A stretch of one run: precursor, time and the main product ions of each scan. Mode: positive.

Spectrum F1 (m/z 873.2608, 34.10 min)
mz_array <- c(203.076, 202.068, 437.135, 235.066, 171.104, 219.071, 188.053, 204.079)
intensity_array <- c(100, 47, 15, 14, 10, 6, 6, 4)

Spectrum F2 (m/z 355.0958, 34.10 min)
mz_array <- c(57.071, 156.138, 100.076)
intensity_array <- c(100, 31, 12)

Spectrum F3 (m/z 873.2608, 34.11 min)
mz_array <- c(203.076, 202.068, 235.066, 437.135, 171.104, 204.080, 188.052, 219.071)
intensity_array <- c(100, 51, 16, 16, 10, 5, 5, 4)

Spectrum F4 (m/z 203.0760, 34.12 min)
mz_array <- c(188.053, 203.076, 132.081, 160.076, 187.099, 189.056, 174.091)
intensity_array <- c(100, 73, 10, 7, 7, 6, 6)

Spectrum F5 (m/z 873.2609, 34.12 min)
mz_array <- c(203.076, 202.068, 437.135, 235.066, 171.104, 188.053, 219.071, 204.080)
intensity_array <- c(100, 47, 14, 14, 9, 7, 6, 6)

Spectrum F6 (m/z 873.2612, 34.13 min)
mz_array <- c(203.076, 202.068, 437.135, 235.066, 171.104, 188.053, 204.079, 219.071)
intensity_array <- c(100, 48, 14, 13, 10, 6, 6, 5)

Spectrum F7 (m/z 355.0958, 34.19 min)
mz_array <- c(57.071, 156.138, 100.076)
intensity_array <- c(100, 34, 11)

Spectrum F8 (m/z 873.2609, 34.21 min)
mz_array <- c(203.076, 202.068, 235.066, 437.135, 171.104, 188.053, 219.071, 204.079)
intensity_array <- c(100, 43, 15, 15, 9, 6, 6, 6)

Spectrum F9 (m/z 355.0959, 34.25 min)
mz_array <- c(57.071, 156.138, 100.076)
intensity_array <- c(100, 33, 11)

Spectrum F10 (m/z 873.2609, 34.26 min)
mz_array <- c(203.076, 202.068, 235.066, 437.135, 171.104, 188.053, 219.071, 204.080)
intensity_array <- c(100, 46, 16, 15, 8, 6, 5, 5)

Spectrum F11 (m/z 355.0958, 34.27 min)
mz_array <- c(57.071, 156.138, 100.076)
intensity_array <- c(100, 32, 11)

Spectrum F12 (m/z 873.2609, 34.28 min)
mz_array <- c(203.076, 202.068, 235.065, 437.136, 171.104, 188.053, 204.079, 219.071)
intensity_array <- c(100, 44, 14, 13, 8, 6, 5, 5)

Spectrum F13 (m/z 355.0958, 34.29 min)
mz_array <- c(57.071, 156.138, 100.076)
intensity_array <- c(100, 28, 12)

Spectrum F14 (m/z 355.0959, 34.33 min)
mz_array <- c(57.071, 156.138, 100.076)
intensity_array <- c(100, 38, 12)

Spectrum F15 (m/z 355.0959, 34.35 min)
mz_array <- c(57.071, 156.138, 100.076)
intensity_array <- c(100, 31, 13)

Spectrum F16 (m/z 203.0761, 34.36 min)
mz_array <- c(188.053, 203.076, 132.081, 160.076, 187.099, 174.091, 189.056)
intensity_array <- c(100, 69, 10, 8, 7, 7, 7)

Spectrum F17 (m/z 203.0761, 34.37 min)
mz_array <- c(188.053, 203.076, 132.081, 187.099, 160.075, 174.091, 189.056)
intensity_array <- c(100, 74, 11, 10, 7, 7, 5)

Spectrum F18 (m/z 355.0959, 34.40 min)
mz_array <- c(57.071, 156.138, 100.076)
intensity_array <- c(100, 32, 11)

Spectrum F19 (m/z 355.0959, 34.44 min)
mz_array <- c(57.071, 156.138, 100.076)
intensity_array <- c(100, 35, 11)

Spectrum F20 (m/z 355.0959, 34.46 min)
mz_array <- c(57.071, 156.138, 100.076)
intensity_array <- c(100, 32, 10)

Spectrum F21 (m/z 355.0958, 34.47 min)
mz_array <- c(57.071, 156.138, 100.076)
intensity_array <- c(100, 33, 11)

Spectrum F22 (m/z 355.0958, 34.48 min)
mz_array <- c(57.071, 156.138, 100.076)
intensity_array <- c(100, 35, 11)

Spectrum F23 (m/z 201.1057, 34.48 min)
mz_array <- c(199.135, 184.112, 188.053, 185.115, 201.106, 189.056)
intensity_array <- c(100, 96, 44, 12, 10, 5)

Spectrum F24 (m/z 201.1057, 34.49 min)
mz_array <- c(199.136, 184.112, 188.053, 185.116, 201.106, 189.057, 198.128)
intensity_array <- c(100, 94, 42, 10, 9, 5, 4)

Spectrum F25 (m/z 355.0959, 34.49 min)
mz_array <- c(57.071, 156.138, 100.076)
intensity_array <- c(100, 36, 13)

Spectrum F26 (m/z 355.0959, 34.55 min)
mz_array <- c(57.071, 156.138, 100.076)
intensity_array <- c(100, 35, 10)

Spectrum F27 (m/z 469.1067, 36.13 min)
mz_array <- c(235.048, 189.990, 220.025, 171.104, 234.040, 236.051, 203.094)
intensity_array <- c(100, 26, 10, 8, 7, 6, 5)

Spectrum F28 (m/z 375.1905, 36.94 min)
mz_array <- c(172.115, 116.053, 203.076, 57.071, 375.193, 59.991, 171.104, 245.123, 260.147, 189.061, 173.119, 188.053, 204.082)
intensity_array <- c(100, 98, 50, 28, 26, 20, 12, 10, 8, 6, 5, 5, 4)

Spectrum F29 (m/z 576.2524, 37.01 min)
mz_array <- c(202.068, 172.115, 116.053, 341.204, 57.071, 214.068, 59.991, 203.071)
intensity_array <- c(100, 54, 44, 23, 15, 14, 8, 7)

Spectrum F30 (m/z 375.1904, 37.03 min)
mz_array <- c(172.115, 116.053, 203.076, 375.193, 57.071, 59.991, 245.124, 260.146, 171.104, 189.061)
intensity_array <- c(100, 97, 48, 34, 30, 19, 12, 9, 9, 6)

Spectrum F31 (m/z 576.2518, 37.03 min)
mz_array <- c(202.068, 172.115, 116.053, 341.204, 57.071, 214.068, 59.991, 203.072)
intensity_array <- c(100, 57, 43, 23, 15, 14, 9, 6)

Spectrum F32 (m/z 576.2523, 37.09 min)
mz_array <- c(202.068, 172.115, 116.053, 341.204, 214.069, 57.071, 59.991, 203.072)
intensity_array <- c(100, 55, 39, 23, 16, 13, 7, 7)

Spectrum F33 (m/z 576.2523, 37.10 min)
mz_array <- c(202.068, 172.115, 116.053, 341.204, 57.071, 214.068, 59.991, 203.071)
intensity_array <- c(100, 57, 43, 22, 12, 11, 9, 6)

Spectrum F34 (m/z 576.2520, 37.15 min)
mz_array <- c(202.069, 172.115, 116.053, 341.204, 214.068, 57.071, 59.991, 203.072)
intensity_array <- c(100, 55, 43, 25, 18, 14, 9, 6)

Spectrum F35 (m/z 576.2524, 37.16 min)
mz_array <- c(202.068, 172.115, 116.053, 341.205, 57.071, 214.069, 59.991, 203.071)
intensity_array <- c(100, 52, 45, 24, 16, 15, 10, 6)

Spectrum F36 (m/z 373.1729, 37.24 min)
mz_array <- c(373.175, 202.068, 358.150, 341.204, 204.063, 205.071, 171.104, 203.074, 325.170, 281.120, 246.041, 359.153, 206.074, 295.135)
intensity_array <- c(100, 45, 23, 15, 14, 10, 10, 9, 4, 4, 3, 2, 2, 2)

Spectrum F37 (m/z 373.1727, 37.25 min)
mz_array <- c(373.175, 202.068, 358.150, 341.204, 171.104, 204.063, 203.074, 205.071, 325.170, 281.120, 359.153, 295.135, 170.096, 246.040, 310.147, 206.074)
intensity_array <- c(100, 46, 30, 13, 12, 11, 9, 9, 5, 4, 4, 3, 3, 3, 2, 2)

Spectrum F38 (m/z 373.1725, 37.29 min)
mz_array <- c(373.175, 202.068, 358.150, 341.205, 171.104, 325.170, 281.120, 203.074, 204.063, 310.147, 295.136, 205.070, 359.153, 170.097, 342.208, 246.041)
intensity_array <- c(100, 79, 52, 28, 24, 15, 13, 9, 9, 9, 9, 9, 8, 4, 3, 3)

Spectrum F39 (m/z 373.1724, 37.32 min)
mz_array <- c(202.068, 373.174, 358.150, 171.104, 281.120, 325.170, 341.204, 295.135, 203.073, 310.146, 359.153, 204.062, 205.070, 170.097)
intensity_array <- c(100, 86, 68, 33, 18, 15, 13, 11, 10, 9, 9, 6, 6, 5)

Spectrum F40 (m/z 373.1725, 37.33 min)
mz_array <- c(202.068, 373.175, 358.150, 171.104, 281.120, 325.170, 341.204, 310.146, 203.073, 295.135, 204.063, 205.071, 359.152, 170.096, 246.040)
intensity_array <- c(100, 95, 73, 36, 17, 17, 14, 11, 11, 10, 9, 9, 8, 6, 4)

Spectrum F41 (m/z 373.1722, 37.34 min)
mz_array <- c(202.068, 373.174, 358.150, 171.104, 325.170, 281.119, 203.073, 359.153, 310.146, 295.135, 204.063, 205.070, 170.096, 341.204)
intensity_array <- c(100, 86, 70, 32, 17, 17, 12, 10, 9, 9, 8, 6, 6, 5)

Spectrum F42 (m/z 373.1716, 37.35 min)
mz_array <- c(202.068, 373.174, 358.150, 171.104, 281.120, 325.169, 310.146, 295.135, 203.074, 204.063, 341.204, 205.070, 359.152, 170.096)
intensity_array <- c(100, 90, 71, 33, 20, 17, 11, 10, 10, 9, 9, 8, 7, 5)

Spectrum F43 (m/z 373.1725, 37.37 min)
mz_array <- c(202.068, 373.174, 358.150, 171.104, 281.120, 325.170, 203.073, 295.135, 341.204, 310.145, 359.153, 204.062, 205.070, 170.096)
intensity_array <- c(100, 91, 66, 29, 19, 16, 13, 13, 12, 10, 10, 7, 7, 6)

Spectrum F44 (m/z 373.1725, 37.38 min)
mz_array <- c(373.174, 202.068, 358.150, 171.104, 281.120, 341.204, 325.170, 295.135, 203.073, 310.146, 359.154, 204.063, 205.070, 170.097)
intensity_array <- c(100, 100, 67, 33, 19, 19, 15, 12, 11, 9, 8, 8, 7, 6)

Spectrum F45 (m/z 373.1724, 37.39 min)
mz_array <- c(373.175, 202.068, 358.150, 171.104, 341.204, 281.120, 325.169, 295.136, 203.073, 359.153, 310.146, 204.062, 170.096, 205.070)
intensity_array <- c(100, 99, 62, 31, 19, 16, 14, 12, 10, 9, 8, 6, 6, 6)

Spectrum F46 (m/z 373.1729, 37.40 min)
mz_array <- c(373.174, 202.068, 358.150, 171.104, 281.119, 325.170, 341.204, 295.135, 203.073, 310.147, 359.153, 204.063, 205.070, 170.096)
intensity_array <- c(100, 98, 69, 29, 17, 17, 15, 10, 10, 9, 8, 6, 5, 5)

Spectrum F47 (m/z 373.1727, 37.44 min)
mz_array <- c(202.068, 373.174, 358.150, 171.104, 281.120, 325.169, 341.204, 295.135, 310.146, 203.072, 359.153, 204.063, 205.069, 170.096)
intensity_array <- c(100, 82, 69, 33, 20, 18, 15, 12, 11, 10, 9, 7, 6, 4)

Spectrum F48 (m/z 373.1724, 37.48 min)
mz_array <- c(202.068, 358.150, 373.174, 171.104, 281.120, 325.169, 310.146, 295.135, 203.073, 341.204, 359.152, 205.071, 204.063, 170.096)
intensity_array <- c(100, 66, 64, 34, 22, 18, 14, 12, 10, 8, 7, 6, 6, 5)

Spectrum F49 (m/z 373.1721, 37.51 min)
mz_array <- c(202.068, 373.174, 358.150, 171.104, 281.120, 325.170, 341.204, 310.147, 295.135, 203.073, 359.153, 204.063, 205.070, 170.097)
intensity_array <- c(100, 80, 63, 32, 23, 18, 15, 12, 12, 10, 8, 8, 6, 6)

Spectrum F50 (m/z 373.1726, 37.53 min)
mz_array <- c(202.068, 373.174, 358.150, 171.104, 281.120, 325.170, 341.204, 295.135, 203.073, 359.152, 310.146, 204.062, 170.096, 205.071)
intensity_array <- c(100, 94, 69, 33, 19, 16, 13, 11, 10, 10, 8, 6, 6, 5)

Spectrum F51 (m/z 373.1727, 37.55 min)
mz_array <- c(202.068, 373.174, 358.150, 171.104, 325.169, 281.120, 341.204, 295.135, 203.073, 310.146, 359.152, 204.063, 170.096, 205.070)
intensity_array <- c(100, 95, 69, 31, 17, 16, 13, 11, 11, 9, 9, 6, 5, 5)

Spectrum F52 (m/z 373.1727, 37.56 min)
mz_array <- c(202.068, 373.174, 358.150, 171.104, 281.119, 325.169, 341.205, 295.135, 359.153, 310.146, 203.074, 204.062, 205.071, 282.123)
intensity_array <- c(100, 97, 69, 30, 19, 17, 14, 9, 9, 9, 8, 8, 5, 4)

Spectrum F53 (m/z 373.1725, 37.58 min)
mz_array <- c(202.068, 358.150, 373.173, 171.104, 281.120, 325.170, 310.146, 295.135, 359.152, 203.072, 170.096, 341.204)
intensity_array <- c(100, 71, 68, 33, 21, 18, 11, 10, 9, 8, 5, 5)

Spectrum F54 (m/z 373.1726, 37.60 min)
mz_array <- c(202.068, 373.174, 358.149, 171.104, 281.121, 295.136, 341.204, 325.170, 203.073, 359.153, 310.146, 204.064, 205.071)
intensity_array <- c(100, 91, 62, 29, 14, 11, 11, 11, 10, 9, 9, 9, 8)

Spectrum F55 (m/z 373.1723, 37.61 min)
mz_array <- c(202.068, 373.174, 358.150, 171.104, 281.120, 325.170, 341.204, 310.146, 295.135, 203.073, 359.153, 204.063, 205.070, 170.096)
intensity_array <- c(100, 89, 75, 34, 21, 17, 11, 10, 10, 10, 9, 6, 6, 6)

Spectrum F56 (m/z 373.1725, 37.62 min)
mz_array <- c(373.175, 202.068, 358.150, 171.104, 325.170, 341.204, 281.120, 295.135, 203.072, 359.154, 310.145, 205.070, 204.064, 170.096)
intensity_array <- c(100, 97, 64, 32, 18, 17, 16, 11, 11, 10, 10, 8, 6, 5)

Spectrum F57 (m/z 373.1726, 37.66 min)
mz_array <- c(202.068, 373.174, 358.150, 171.104, 281.119, 325.170, 341.204, 203.073, 310.146, 295.135, 359.153, 204.063, 205.070, 170.096)
intensity_array <- c(100, 94, 71, 31, 19, 17, 13, 11, 10, 10, 8, 8, 8, 5)

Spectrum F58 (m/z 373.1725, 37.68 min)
mz_array <- c(202.068, 373.174, 358.150, 171.104, 281.120, 325.170, 310.146, 295.135, 359.153, 203.073, 341.204, 170.096, 205.071, 204.062)
intensity_array <- c(100, 72, 69, 35, 21, 19, 12, 11, 8, 8, 6, 5, 5, 4)

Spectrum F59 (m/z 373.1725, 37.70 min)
mz_array <- c(202.068, 373.174, 358.150, 171.104, 281.120, 325.170, 341.205, 203.073, 295.135, 359.152, 310.146, 204.062, 205.071, 170.096)
intensity_array <- c(100, 95, 75, 31, 18, 16, 13, 12, 10, 10, 9, 8, 7, 5)

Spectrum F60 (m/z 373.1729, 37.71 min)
mz_array <- c(373.175, 202.068, 358.150, 171.104, 341.205, 281.120, 325.170, 295.136, 203.073, 310.148, 359.153, 205.071, 204.062, 170.096)
intensity_array <- c(100, 94, 70, 28, 20, 17, 15, 12, 9, 8, 8, 8, 6, 5)

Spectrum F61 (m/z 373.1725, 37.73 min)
mz_array <- c(202.068, 373.174, 358.150, 171.104, 281.120, 325.169, 310.146, 295.135, 359.153, 203.073, 341.205, 205.071, 170.096, 204.062)
intensity_array <- c(100, 82, 74, 32, 20, 19, 11, 11, 10, 10, 9, 7, 6, 6)

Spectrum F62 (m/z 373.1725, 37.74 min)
mz_array <- c(202.068, 373.175, 358.150, 171.104, 281.120, 325.169, 341.204, 310.147, 203.072, 295.136, 359.153, 205.071, 204.062, 170.097)
intensity_array <- c(100, 79, 61, 30, 20, 17, 14, 11, 11, 11, 10, 8, 7, 5)

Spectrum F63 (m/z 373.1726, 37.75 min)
mz_array <- c(373.175, 202.068, 358.150, 171.104, 341.204, 281.120, 325.170, 203.074, 359.153, 295.136, 310.148, 205.070, 204.062, 170.096)
intensity_array <- c(100, 90, 60, 25, 19, 16, 14, 10, 10, 8, 8, 7, 6, 5)

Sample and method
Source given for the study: environmental samples
Study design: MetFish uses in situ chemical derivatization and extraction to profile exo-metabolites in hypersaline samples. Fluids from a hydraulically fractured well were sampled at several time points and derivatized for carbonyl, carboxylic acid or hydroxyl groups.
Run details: method: carbonyl derivatization
Title: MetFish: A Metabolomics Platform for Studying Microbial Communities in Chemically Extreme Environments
